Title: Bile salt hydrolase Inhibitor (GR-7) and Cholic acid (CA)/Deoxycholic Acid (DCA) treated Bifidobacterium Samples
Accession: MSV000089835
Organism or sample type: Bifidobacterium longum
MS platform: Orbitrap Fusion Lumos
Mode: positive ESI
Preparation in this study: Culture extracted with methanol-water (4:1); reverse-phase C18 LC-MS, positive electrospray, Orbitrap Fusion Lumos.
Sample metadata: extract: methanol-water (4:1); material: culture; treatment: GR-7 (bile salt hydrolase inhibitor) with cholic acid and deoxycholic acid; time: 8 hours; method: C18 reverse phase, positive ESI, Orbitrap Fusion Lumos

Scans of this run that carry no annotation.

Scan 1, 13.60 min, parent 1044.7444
1044.746:999 882.696:29 802.727:122 784.802:11 784.716:546 622.459:37 560.504:13 542.492:29 520.510:39 283.020:32 116.086:11 116.081:23

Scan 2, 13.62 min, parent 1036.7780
776.749:137 552.537:38 534.525:999 516.514:24

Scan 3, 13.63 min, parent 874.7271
857.751:45 776.750:119 689.645:186 650.515:25 622.200:22 603.526:91 602.522:53 601.512:132 600.507:89 577.511:176 576.508:203 575.499:155 574.492:85 573.489:26 552.536:308 548.541:37 534.525:999 527.675:23 483.119:22 184.074:25 109.101:24 95.085:40

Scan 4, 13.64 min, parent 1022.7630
764.741:240 763.738:59 762.734:34 540.525:23 539.523:23 536.529:36 535.527:43 534.527:25 522.516:870 521.513:999 520.509:555 503.501:24

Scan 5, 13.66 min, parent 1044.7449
1044.747:999 882.692:24 802.727:133 784.716:670 622.457:53 542.492:40 520.510:46 502.497:15 283.019:28 116.085:15 116.081:17

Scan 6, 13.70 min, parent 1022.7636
764.741:178 763.739:56 762.732:28 539.524:41 536.532:26 535.529:42 522.562:23 522.516:799 521.513:999 520.510:535 504.506:26

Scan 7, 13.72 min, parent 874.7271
776.749:148 689.644:142 642.560:21 614.490:27 603.528:99 602.523:53 601.511:106 600.507:90 599.506:22 577.511:205 576.508:195 575.499:95 574.492:70 573.491:25 552.536:349 534.525:999 516.517:31 184.074:38 95.085:31

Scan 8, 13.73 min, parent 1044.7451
1044.747:999 882.695:30 802.728:155 784.716:740 622.457:61 560.503:18 542.491:40 520.510:54 283.019:44 116.085:16 116.081:23

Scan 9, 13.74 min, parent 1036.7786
776.751:140 552.536:29 534.525:999 516.515:24

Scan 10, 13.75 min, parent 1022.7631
764.740:204 763.739:58 762.735:57 540.529:38 539.524:26 538.524:27 536.532:33 535.530:43 522.516:759 521.513:999 520.510:526

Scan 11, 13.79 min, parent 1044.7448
1044.746:999 882.694:33 802.727:141 784.716:622 632.692:16 622.456:43 542.492:22 520.509:46 462.162:15 338.797:15 283.019:29 116.081:22

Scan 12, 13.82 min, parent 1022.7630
870.506:22 764.741:245 763.737:70 762.735:30 540.527:28 539.524:36 536.530:36 535.529:60 522.516:803 522.470:27 521.513:999 520.510:603 520.463:22 503.506:35

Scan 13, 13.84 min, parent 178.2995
163.136:195 162.128:65 149.120:567 135.105:77 134.096:999 121.089:91 84.866:48

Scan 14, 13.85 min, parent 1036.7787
776.750:148 552.536:44 534.525:999 516.515:25

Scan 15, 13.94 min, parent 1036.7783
776.750:170 552.537:30 534.525:999 516.514:29

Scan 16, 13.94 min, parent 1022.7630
1016.628:35 764.739:160 763.738:38 560.778:45 556.296:38 540.528:40 522.515:719 521.512:999 520.509:517 520.469:45 513.720:39 422.869:50 293.242:36 149.933:30 147.012:26 119.078:24 118.068:25 108.025:22

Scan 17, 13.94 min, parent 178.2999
163.136:188 149.120:429 134.096:999 121.089:118 108.057:53

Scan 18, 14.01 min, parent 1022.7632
764.741:248 763.738:50 539.520:36 536.532:42 535.530:46 522.516:838 521.513:999 521.479:25 520.510:444 249.029:26 221.012:24 208.121:23 173.061:27 135.173:21

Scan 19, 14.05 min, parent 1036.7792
776.749:134 552.537:43 534.525:999 516.513:23

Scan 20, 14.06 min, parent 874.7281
867.642:48 776.747:109 603.527:87 602.524:91 601.511:153 600.505:104 577.510:296 576.506:259 575.500:109 574.491:115 552.535:309 550.779:49 534.524:999 444.440:51 370.270:44 368.708:60 218.822:40 197.798:44 169.007:40 150.905:41 131.940:32 95.085:72

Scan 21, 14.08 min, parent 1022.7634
827.229:47 764.739:264 763.736:66 539.521:50 535.528:54 522.515:897 521.512:999 520.509:632 489.989:46 246.284:37 156.895:31 155.081:34 145.116:30 139.868:37 113.933:29 111.887:24

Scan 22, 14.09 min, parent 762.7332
535.528:37 521.558:31 521.513:999 520.509:395

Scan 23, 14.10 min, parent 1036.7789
776.751:112 552.535:26 534.525:999

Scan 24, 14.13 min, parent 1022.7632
764.741:170 763.737:69 762.811:34 762.732:37 540.526:53 522.516:833 521.513:999 520.509:506 355.651:35 184.055:29 119.913:24 111.871:23

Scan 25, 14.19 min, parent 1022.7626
935.285:29 764.742:202 763.736:53 762.736:41 734.490:32 688.004:32 593.293:34 539.525:54 536.531:47 535.529:35 522.516:865 521.513:999 520.510:571 504.507:32 503.503:52 460.295:30 406.836:33 289.889:27 276.051:28 261.034:26 257.986:29 186.172:26

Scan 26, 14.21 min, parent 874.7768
857.755:33 776.751:111 689.646:42 650.514:31 632.504:61 603.527:104 602.524:67 601.511:115 600.507:45 592.576:25 577.511:222 576.508:187 575.498:146 574.492:66 573.490:27 552.536:300 534.525:999 516.511:30 335.186:25 262.952:24 180.097:21 95.085:29

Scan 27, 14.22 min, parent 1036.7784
981.105:34 777.754:212 535.529:999 534.526:642 352.869:35 325.290:35 288.892:31 204.861:29 163.115:28 162.836:25 116.099:22

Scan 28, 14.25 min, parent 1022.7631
764.742:84 702.519:60 673.548:56 522.515:850 521.512:999 520.509:589 419.853:55 376.845:50 291.182:48 255.209:46 227.140:38 186.162:42 176.068:41 155.941:44 131.057:37 115.107:31 103.847:26

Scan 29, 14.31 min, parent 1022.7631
994.989:37 926.378:36 920.309:32 764.740:293 763.737:56 762.736:60 678.343:41 563.888:32 539.523:38 536.533:43 535.531:45 534.528:54 522.516:827 521.513:999 520.509:582 422.001:36 347.946:35 212.209:33 175.011:28 117.093:20

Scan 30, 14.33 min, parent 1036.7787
776.750:132 552.536:35 534.525:999 516.516:30

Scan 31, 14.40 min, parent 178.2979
163.136:265 149.120:512 135.104:80 134.096:999 121.088:91 53.060:56

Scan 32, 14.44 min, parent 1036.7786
776.750:153 552.536:37 534.525:999

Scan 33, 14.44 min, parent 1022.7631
915.238:51 764.739:250 763.739:73 522.515:835 521.512:999 520.508:643 438.425:47 366.757:47 241.912:42 216.002:38 113.040:25 111.906:34

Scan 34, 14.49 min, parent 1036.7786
776.751:122 552.535:51 548.544:21 534.525:999 516.514:23

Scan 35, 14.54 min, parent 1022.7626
762.734:130 538.521:31 534.525:46 520.510:999 502.499:24

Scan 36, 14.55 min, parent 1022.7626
858.144:48 764.740:240 763.733:65 536.530:59 523.262:51 522.515:883 521.512:999 520.508:608 447.484:48 323.191:43 239.870:51 201.775:39 129.025:32

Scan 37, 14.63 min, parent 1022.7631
764.738:204 763.736:77 540.523:46 522.515:744 521.512:999 520.508:612 346.390:35 288.307:36 223.210:36 215.177:34 186.051:36 181.850:31

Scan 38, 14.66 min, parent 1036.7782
776.750:166 552.536:33 548.540:21 534.525:999 516.516:24

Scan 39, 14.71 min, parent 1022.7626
764.739:189 531.389:40 522.515:826 521.512:999 520.508:509 340.880:42 331.360:38 280.950:42 254.722:40 249.159:45 200.921:33 196.207:38 194.914:35 182.068:33 147.815:34 125.910:28 117.986:33 109.842:22 107.885:28

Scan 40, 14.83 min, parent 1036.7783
954.107:21 777.754:160 776.750:23 731.880:21 725.414:24 665.717:20 611.756:20 553.543:41 549.545:35 535.529:999 534.525:685 517.521:25

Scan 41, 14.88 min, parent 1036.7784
776.750:107 552.536:29 534.525:999 516.514:38

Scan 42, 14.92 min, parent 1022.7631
984.791:73 873.806:72 764.741:168 536.921:68 522.515:758 521.512:999 521.471:89 520.508:588 482.172:63 453.103:60 419.514:61 389.672:62 383.959:70 247.269:63 200.164:52 148.850:46 142.117:41 141.037:64 119.003:40 113.940:41 109.036:38

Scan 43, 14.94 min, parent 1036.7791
776.750:127 552.536:34 534.525:999 516.514:21

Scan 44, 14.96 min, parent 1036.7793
778.755:199 777.756:93 716.658:56 553.540:53 536.531:833 535.528:999 534.525:470 517.516:64 188.859:48 153.869:40 106.932:31 105.963:30 103.040:39 100.922:29

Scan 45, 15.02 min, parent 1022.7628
762.734:102 538.520:32 534.525:38 520.509:999 502.499:32

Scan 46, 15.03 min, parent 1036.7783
1008.020:51 952.212:51 778.754:193 676.693:48 666.353:50 580.492:50 536.531:921 535.528:999 534.524:477 438.313:45 267.840:47 204.082:55 190.941:44 132.099:36 113.975:32 105.133:29 101.041:28

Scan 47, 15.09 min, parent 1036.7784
778.756:270 777.755:55 776.040:37 536.532:732 535.528:999 534.525:487 448.894:29 407.248:30 266.285:30 244.147:26 242.037:27

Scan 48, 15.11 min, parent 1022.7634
764.739:144 724.453:51 697.943:55 522.515:715 521.512:999 520.509:498 198.788:51 193.187:41 133.955:35 105.966:24

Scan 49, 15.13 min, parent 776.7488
535.529:999 534.525:419 517.517:26

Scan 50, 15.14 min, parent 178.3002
175.012:46 163.136:198 162.128:47 149.120:500 135.104:80 134.096:999 121.089:101 88.007:50

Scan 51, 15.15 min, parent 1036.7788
790.824:27 778.756:143 777.756:35 554.542:43 553.540:37 536.532:806 535.529:999 534.525:490 517.515:30 498.988:22 448.316:22 342.070:22 317.817:23 315.034:21 292.265:22

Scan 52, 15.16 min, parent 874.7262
847.558:21 840.239:22 776.750:88 743.876:22 716.486:24 603.526:43 601.513:40 600.509:39 577.510:88 576.508:76 575.499:41 574.491:48 552.536:340 534.525:999 516.516:42 439.082:24 362.948:22 326.304:44 284.743:21 266.284:34 184.074:21 95.085:31

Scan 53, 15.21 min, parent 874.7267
863.023:20 857.750:22 812.154:21 776.750:138 650.513:36 632.502:37 614.495:30 603.528:33 602.527:26 601.514:66 600.507:32 577.511:118 576.508:91 575.497:52 574.492:56 552.536:312 534.525:999 516.516:29 266.284:27 95.086:31

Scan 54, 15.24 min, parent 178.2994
163.136:143 149.120:420 139.137:54 135.104:58 134.096:999 121.088:130 91.938:50

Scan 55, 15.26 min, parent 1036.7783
778.756:358 777.751:93 776.752:40 553.540:26 536.532:917 535.528:999 534.525:557 458.454:26 226.982:22 216.769:21 182.955:20 156.000:22

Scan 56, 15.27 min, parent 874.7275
776.749:100 689.644:26 650.512:21 632.503:20 614.493:34 603.524:33 602.526:32 601.512:43 600.508:34 577.512:68 576.509:84 575.499:53 574.492:23 552.536:318 534.525:999 516.516:37 266.284:21 95.085:23

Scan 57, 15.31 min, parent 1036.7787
778.757:133 777.755:41 776.747:26 613.037:20 553.538:37 552.537:26 536.532:816 535.528:999 534.525:494 518.522:26 517.518:28 211.999:21

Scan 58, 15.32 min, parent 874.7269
857.752:21 776.749:161 689.643:29 650.514:40 632.501:21 614.492:41 603.526:42 602.521:30 601.511:42 600.506:37 577.511:112 576.507:96 575.499:68 574.493:33 552.536:306 534.525:999 516.513:30 266.284:22 95.085:23

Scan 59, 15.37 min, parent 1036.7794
1005.756:29 778.756:361 777.751:77 776.753:34 553.540:45 552.537:54 536.532:947 536.485:35 535.529:999 534.525:601 518.522:35 517.515:40 516.512:32 315.664:29 253.801:25 242.260:24

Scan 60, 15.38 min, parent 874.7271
776.750:100 689.646:22 650.512:37 632.501:25 614.494:27 601.512:46 600.509:33 577.512:108 576.507:75 575.498:39 574.493:25 552.536:307 534.525:999 516.514:37 326.306:26 266.285:24 95.085:27

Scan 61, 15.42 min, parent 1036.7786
778.756:238 777.757:38 776.753:36 567.531:33 561.166:30 553.539:38 536.532:755 535.529:999 534.525:542 291.311:31 145.907:23 117.964:20

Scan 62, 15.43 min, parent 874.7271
776.749:118 689.645:42 650.512:34 632.501:36 614.491:36 603.527:40 601.512:50 600.507:47 577.511:93 576.508:84 575.497:61 574.491:34 552.536:354 534.525:999 516.516:35 266.284:23 95.085:25

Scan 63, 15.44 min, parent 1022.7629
905.913:45 884.397:48 764.739:269 763.740:85 738.104:56 691.716:51 538.524:55 522.515:854 521.512:999 521.471:78 520.508:592 332.162:51 325.811:44 274.958:45 256.955:41 235.888:38 200.039:39 110.072:29 109.097:29 103.899:27
